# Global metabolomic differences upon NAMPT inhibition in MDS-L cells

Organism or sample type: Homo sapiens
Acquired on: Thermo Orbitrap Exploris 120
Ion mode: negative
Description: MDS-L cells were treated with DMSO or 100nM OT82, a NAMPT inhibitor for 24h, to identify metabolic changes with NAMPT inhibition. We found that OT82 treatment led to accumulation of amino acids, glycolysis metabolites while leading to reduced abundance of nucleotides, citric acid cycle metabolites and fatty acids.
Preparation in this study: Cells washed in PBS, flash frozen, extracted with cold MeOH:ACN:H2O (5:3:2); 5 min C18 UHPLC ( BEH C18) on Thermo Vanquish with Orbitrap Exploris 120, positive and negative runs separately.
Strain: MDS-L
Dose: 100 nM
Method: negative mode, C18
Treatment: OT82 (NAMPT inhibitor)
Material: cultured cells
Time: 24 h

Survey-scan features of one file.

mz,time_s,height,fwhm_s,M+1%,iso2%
541.305,130,1.7e5,2,-,-
720.498,130,1.5e5,14,44,-
256.236,130,1.5e5,9,-,-
375.257,130,1.3e5,7,-,-
616.462,130,1.3e5,1,-,-
587.238,130,1.2e5,4,-,-
521.219,130,1.2e5,4,-,-
716.524,130,1.2e5,4,-,-
409.262,130,1.1e5,5,-,-
743.543,130,1.0e5,14,-,-
397.226,130,1.0e5,5,-,-
122.024,130,8.9e4,2,-,-
285.083,130,8.7e4,3,-,-
447.236,130,8.6e4,4,-,-
387.239,130,8.2e4,4,-,-
481.302,130,8.1e4,5,-,-
237.150,130,7.8e4,3,-,-
243.160,130,1.7e5,2,-,-
299.223,130,1.5e5,4,-,-
764.523,130,1.4e5,14,-,-
353.207,130,1.4e5,5,-,-
631.516,130,1.2e5,2,-,-
384.174,130,1.2e5,5,-,-
839.563,130,1.2e5,10,-,-
867.595,130,1.1e5,4,-,-
363.185,130,1.1e5,9,-,-
281.249,130,1.1e5,11,-,-
137.892,130,9.5e4,8,-,-
551.363,130,8.7e4,2,-,-
261.985,130,8.2e4,3,-,-
337.205,130,7.6e4,2,-,-
159.939,130,6.8e4,5,-,-
113.024,130,6.6e4,3,-,-
227.129,130,6.5e4,5,-,-
688.492,130,5.3e4,3,-,-
435.278,130,1.3e5,10,-,-
277.075,130,7.5e4,2,-,-
413.231,130,6.3e4,3,-,-
95.025,130,6.2e4,8,-,-
167.144,130,1.4e5,1,-,-
387.294,130,1.3e5,5,-,-
489.147,130,1.0e5,5,-,-
329.233,130,9.2e4,7,-,-
343.177,130,6.6e4,5,-,-
387.275,131,1.0e5,5,-,-
217.123,131,8.1e4,2,-,-
371.066,131,7.5e4,2,-,-
331.140,131,7.4e4,11,-,-
289.166,131,6.8e4,2,-,-
285.134,131,6.8e4,8,-,-
169.123,131,2.4e5,4,-,-
277.181,131,1.8e5,1,-,-
413.166,131,1.4e5,5,-,-
403.252,131,1.4e5,6,-,-
498.262,131,1.3e5,1,-,-
253.181,131,1.2e5,2,-,-
597.368,131,1.2e5,5,-,-
66.010,131,8.5e4,3,-,-
612.386,131,7.0e4,3,-,-
213.186,131,5.2e4,2,-,-
733.550,131,4.9e4,1,-,-
194.082,131,2.5e5,1,-,-
352.202,131,2.5e5,7,-,-
418.344,131,2.1e5,5,-,-
93.021,131,1.6e5,33,-,-
92.928,131,1.2e5,2,-,-
297.171,131,1.2e5,2,-,-
510.263,131,1.0e5,4,-,-
612.403,131,9.8e4,3,-,-
289.087,131,9.4e4,2,-,-
360.193,131,8.0e4,2,-,-
481.115,131,7.7e4,5,-,-
748.569,131,7.7e4,2,-,-
283.192,131,7.7e4,2,-,-
146.035,131,7.2e4,2,-,-
345.283,131,6.3e4,6,-,-
408.269,131,2.3e5,4,-,-
361.278,131,1.7e5,7,-,-
653.358,131,1.3e5,2,-,-
405.286,131,1.3e5,4,-,-
422.151,131,1.2e5,5,-,-
444.197,131,1.2e5,5,-,-
455.267,131,1.1e5,14,-,-
373.297,131,7.9e4,9,-,-
341.046,131,7.8e4,1,-,-
521.259,131,6.0e4,2,-,-
421.299,132,1.5e5,13,-,-
378.294,132,1.4e5,10,-,-
412.172,132,1.3e5,5,-,-
448.167,132,1.2e5,7,-,-
404.328,132,7.8e4,2,-,-
271.119,132,7.5e4,11,-,-
393.312,132,6.7e4,14,-,-
168.989,132,6.4e4,2,-,-
258.216,132,5.0e4,2,-,-
96.009,132,4.4e4,1,-,-
677.449,132,8.0e4,15,-,-
455.276,132,7.6e4,5,-,-
611.401,132,1.8e5,4,-,-
146.908,132,1.3e5,3,-,-
422.328,132,7.3e4,4,-,-
428.311,132,6.6e4,2,-,-
134.035,132,5.6e4,2,-,-
405.304,132,2.8e5,7,-,-
426.187,132,2.7e5,8,-,-
427.182,132,1.9e5,6,-,-
136.863,132,1.8e5,2,-,-
343.267,132,1.6e5,8,-,-
617.482,132,1.3e5,6,-,-
450.271,132,1.1e5,6,-,-
354.203,132,9.1e4,15,-,-
301.129,132,9.0e4,5,-,-
580.339,132,8.8e4,3,-,-
309.207,132,7.0e4,3,-,-
453.333,132,6.8e4,3,-,-
219.088,132,6.3e4,10,-,-
424.273,132,5.6e4,2,-,-
451.353,132,5.0e4,1,-,-
385.260,132,4.8e4,3,-,-
426.877,133,4.0e5,1,-,-
473.385,133,3.9e5,21,-,-
135.895,133,2.8e5,8,-,-
316.908,133,2.2e5,1,-,-
488.895,133,2.1e5,2,-,-
318.905,133,1.9e5,1,-,-
490.892,133,1.8e5,1,-,-
474.879,133,1.1e5,2,-,-
73.030,133,7.3e4,3,-,-
329.161,133,7.2e4,2,-,-
235.170,133,7.1e4,2,-,-
215.165,133,6.6e4,2,-,-
311.223,133,3.0e5,3,20,-
404.292,133,2.2e5,6,-,-
486.898,133,1.2e5,2,82,-
466.847,133,1.1e5,2,-,-
464.850,133,1.1e5,1,-,-
491.869,133,9.6e4,1,-,-
214.833,133,7.0e4,4,-,-
157.872,133,6.9e4,5,-,-
521.387,133,6.1e4,4,-,-
393.374,133,5.5e4,2,-,-
391.289,133,2.4e5,10,-,-
535.403,133,1.5e5,7,-,-
132.900,133,1.3e5,7,-,-
225.796,133,1.1e5,4,-,-
355.153,133,1.1e5,2,-,-
392.291,133,1.0e5,3,-,-
259.082,133,7.6e4,4,-,-
397.093,133,6.8e4,1,-,-
381.241,133,5.6e4,5,-,-
303.181,134,3.7e5,2,-,-
641.358,134,3.6e5,2,38,-
342.153,134,3.0e5,2,-,-
293.153,134,2.3e5,2,-,-
841.502,134,2.2e5,2,38,-
145.051,134,1.8e5,2,-,-
419.283,134,1.8e5,2,-,-
392.317,134,1.8e5,17,-,-
155.874,134,1.7e5,10,-,-
513.434,134,1.5e5,2,-,-
648.521,134,1.5e5,1,-,-
474.388,134,1.2e5,9,-,-
601.451,134,1.1e5,2,-,-
243.087,134,1.0e5,10,-,-
590.471,134,9.8e4,2,-,-
421.182,134,8.7e4,2,-,-
212.835,134,8.0e4,5,-,-
761.517,134,7.5e4,6,-,-
134.047,134,7.5e4,5,-,-
341.137,134,7.3e4,2,-,-
793.579,134,6.8e4,3,-,-
161.914,134,3.3e5,2,-,-
379.244,134,1.3e5,9,-,-
571.262,134,1.1e5,1,-,-
501.110,134,9.5e4,4,-,-
497.260,134,8.9e4,2,-,-
153.869,134,8.0e4,3,-,-
433.166,134,6.8e4,4,-,-
345.155,134,6.7e4,11,-,-
122.024,134,6.7e4,3,-,-
160.936,134,2.1e5,4,-,-
749.532,134,2.0e5,4,-,-
261.985,134,1.2e5,2,-,-
346.260,134,1.1e5,1,-,-
287.114,134,9.8e4,21,-,-
136.863,134,2.3e5,2,-,-
426.187,134,2.3e5,4,-,-
441.263,134,2.1e5,27,-,-
349.055,134,1.4e5,2,-,-
836.543,134,1.2e5,3,-,-
367.358,134,1.2e5,6,-,-
85.030,134,1.1e5,2,-,-
169.834,134,1.1e5,4,-,-
165.041,134,1.1e5,2,-,-
447.236,134,1.1e5,4,-,-
417.172,134,8.8e4,8,-,-
699.981,134,8.0e4,2,-,-
148.907,134,8.0e4,4,-,-
299.044,134,7.7e4,1,-,-
725.493,134,7.4e4,5,-,-
867.518,135,3.8e5,2,51,-
611.037,135,3.8e5,1,-,-
887.565,135,2.7e5,6,46,-
325.239,135,1.3e5,2,-,-
534.354,135,1.2e5,5,-,-
586.993,135,1.2e5,1,-,-
299.150,135,6.5e4,13,-,-
491.191,135,6.4e4,10,-,-
510.263,135,5.5e4,2,-,-
401.141,135,1.9e5,9,-,-
597.021,135,1.1e5,1,-,-
481.115,135,7.4e4,1,-,-
185.045,135,4.6e4,2,-,-
253.142,135,2.8e5,2,-,-
241.217,135,1.2e5,5,-,-
579.357,135,9.3e4,12,-,-
711.981,135,9.1e4,2,116,-
817.502,135,7.6e4,2,-,-
724.487,135,7.2e4,6,-,-
239.126,135,6.8e4,1,-,-
590.338,135,5.8e4,4,-,-
329.124,135,5.8e4,2,-,-
885.550,135,3.9e5,8,-,-
248.080,135,3.7e5,9,-,-
463.166,135,2.2e5,1,-,-
403.325,135,1.9e5,14,-,-
767.543,135,1.4e5,14,-,-
863.565,135,1.3e5,12,54,-
775.549,135,1.2e5,2,-,-
712.988,135,8.4e4,4,-,-
698.973,135,7.7e4,2,138,-
229.108,135,7.7e4,10,-,-
645.532,135,7.6e4,3,-,-
545.264,135,7.5e4,4,-,-
786.528,135,7.1e4,2,-,-
408.269,136,2.3e5,7,-,-
377.299,136,2.2e5,4,-,-
342.173,136,2.0e5,7,-,-
388.155,136,1.5e5,2,-,-
579.412,136,1.3e5,2,-,-
685.463,136,7.3e4,3,-,-
816.575,136,7.0e4,5,-,-
74.025,136,6.9e4,6,-,-
368.193,136,6.1e4,9,-,-
223.020,136,5.9e4,6,-,-
317.161,136,5.3e4,3,-,-
814.560,136,5.3e4,2,-,-
537.310,136,4.9e4,1,-,-
113.061,136,4.8e4,6,-,-
340.203,136,1.6e5,21,-,-
397.226,136,1.6e5,16,-,-
711.479,136,1.0e5,6,-,-
117.056,136,8.5e4,4,-,-
433.335,136,7.7e4,8,-,-
207.012,136,7.2e4,7,-,-
409.245,136,6.8e4,6,-,-
424.273,136,6.4e4,4,-,-
185.118,136,6.2e4,8,-,-
212.979,136,5.9e4,14,-,-
285.134,136,5.7e4,1,-,-
329.160,136,5.6e4,8,-,-
457.212,136,5.5e4,3,-,-
673.481,136,5.1e4,3,-,-
407.283,136,4.4e4,2,-,-
406.263,136,3.8e4,2,-,-
368.266,136,3.1e5,33,-,-
886.553,136,2.5e5,6,-,-
397.254,136,1.4e5,8,-,-
594.376,136,1.1e5,12,-,-
470.286,136,1.0e5,14,-,-
325.079,136,7.2e4,2,-,-
653.459,136,6.4e4,3,-,-
495.318,136,6.2e4,7,-,-
114.020,136,6.1e4,2,-,-
489.269,136,6.0e4,4,-,-
75.009,136,4.4e4,2,-,-
348.203,137,2.9e5,12,-,-
329.288,137,2.8e5,18,-,-
96.970,137,2.7e5,8,-,-
426.188,137,2.4e5,8,17,-
469.293,137,2.1e5,12,-,-
383.280,137,9.6e4,2,-,-
227.092,137,7.7e4,13,-,-
393.374,137,7.6e4,5,-,-
277.051,137,7.3e4,2,-,-
320.190,137,5.6e4,3,-,-
68.014,137,4.9e4,3,-,-
140.986,137,4.5e4,9,-,-
214.833,137,4.2e4,1,-,-
96.009,137,4.1e4,4,-,-
843.518,137,8.1e4,3,70,-
698.471,137,7.2e4,4,-,-
295.228,137,6.6e4,2,-,-
204.973,137,6.3e4,24,-,-
147.019,137,3.8e4,4,-,-
312.172,137,2.8e5,63,-,-
527.253,137,1.4e5,8,-,-
503.209,137,3.9e4,2,-,-
776.556,137,3.5e4,4,-,-
84.951,138,1.5e5,14,-,-
367.269,138,9.8e4,10,-,-
381.231,138,5.8e4,10,-,-
116.972,138,2.1e5,49,-,-
135.945,138,8.9e4,14,-,-
113.989,138,4.1e4,4,-,-
168.989,138,9.1e4,16,-,-
201.113,138,7.2e4,3,-,-
699.981,138,6.4e4,2,-,-
221.155,138,3.5e5,1,-,-
125.899,138,3.0e5,41,-,-
266.151,138,2.6e5,59,-,-
294.183,138,8.6e4,8,-,-
869.533,138,7.7e4,3,-,-
870.537,138,7.7e4,2,-,-
231.139,138,7.1e4,1,-,-
343.177,138,6.9e4,12,-,-
711.981,138,6.6e4,4,-,-
593.026,138,6.0e4,1,-,-
285.098,138,4.4e4,12,-,-
73.029,138,3.9e4,5,-,-
124.002,138,3.6e4,2,-,-
129.056,139,2.3e5,36,-,-
596.334,139,1.3e5,2,-,-
563.248,139,1.3e5,13,-,-
561.437,139,7.5e4,10,-,-
130.931,139,6.7e4,9,-,-
122.024,139,5.9e4,10,-,-
212.835,139,5.6e4,3,-,-
117.020,139,5.2e4,2,-,-
593.389,139,4.0e4,2,-,-
129.976,139,4.0e4,2,-,-
527.450,139,1.7e5,2,-,-
255.088,139,1.4e5,8,-,-
186.158,139,8.2e4,4,-,-
503.359,139,6.5e4,2,-,-
317.124,139,5.8e4,8,-,-
179.035,139,5.6e4,30,-,-
481.115,139,3.9e4,2,-,-
326.188,139,2.7e5,22,-,-
613.032,139,1.8e5,2,-,-
107.015,139,1.1e5,1,-,-
199.007,139,8.6e4,3,-,-
174.049,139,8.2e4,14,-,-
516.453,139,7.6e4,4,-,-
511.313,139,7.5e4,7,-,-
403.138,139,7.5e4,2,-,-
612.331,139,7.3e4,8,-,-
599.508,139,6.8e4,8,-,-
152.002,139,6.8e4,24,-,-
717.527,139,5.1e4,3,-,-
288.778,139,5.1e4,5,-,-
169.051,139,5.0e4,3,-,-
678.451,139,4.9e4,7,-,-
227.129,139,4.3e4,3,-,-
169.087,139,4.0e4,1,-,-
812.545,139,3.8e4,3,-,-
234.976,139,3.4e4,2,-,-
298.156,140,1.3e5,15,-,-
393.296,140,9.6e4,12,-,-
590.339,140,7.9e4,2,-,-
399.252,140,4.5e4,10,-,-
168.034,140,4.5e4,2,-,-
371.280,140,4.3e4,2,-,-
166.994,140,2.7e5,44,-,-
341.269,140,1.4e5,2,-,-
248.582,140,1.2e5,9,-,-
135.971,140,1.0e5,5,-,-
313.165,140,8.9e4,22,-,-
156.997,140,5.1e4,20,-,-
589.468,140,4.7e4,2,-,-
83.025,140,2.0e5,1,-,-
213.077,140,9.5e4,15,-,-
586.531,140,7.0e4,4,-,-
417.212,140,5.8e4,3,-,-
351.221,140,5.1e4,2,-,-
80.002,140,4.4e4,3,-,-
564.250,140,4.2e4,3,-,-
468.235,140,4.2e4,2,-,-
629.998,140,1.4e5,1,-,-
491.359,140,9.7e4,4,-,-
113.024,140,4.5e4,2,-,-
528.255,140,4.1e4,3,-,-
515.450,141,2.5e5,4,-,-
526.203,141,1.1e5,18,-,-
196.029,141,5.9e4,14,-,-
85.004,141,4.9e4,2,-,-
248.973,141,4.5e4,4,-,-
267.158,141,4.3e4,3,-,-
593.428,141,3.6e4,1,-,-
747.518,141,1.1e5,6,-,-
114.020,141,6.1e4,5,-,-
136.991,141,5.9e4,2,-,-
412.170,141,5.2e4,2,-,-
87.009,141,2.5e5,21,-,-
180.034,141,1.6e5,45,-,-
549.290,141,1.1e5,16,-,-
287.994,141,8.3e4,12,-,-
466.310,141,8.1e4,8,-,-
459.351,141,7.3e4,10,-,-
217.072,141,7.2e4,26,-,-
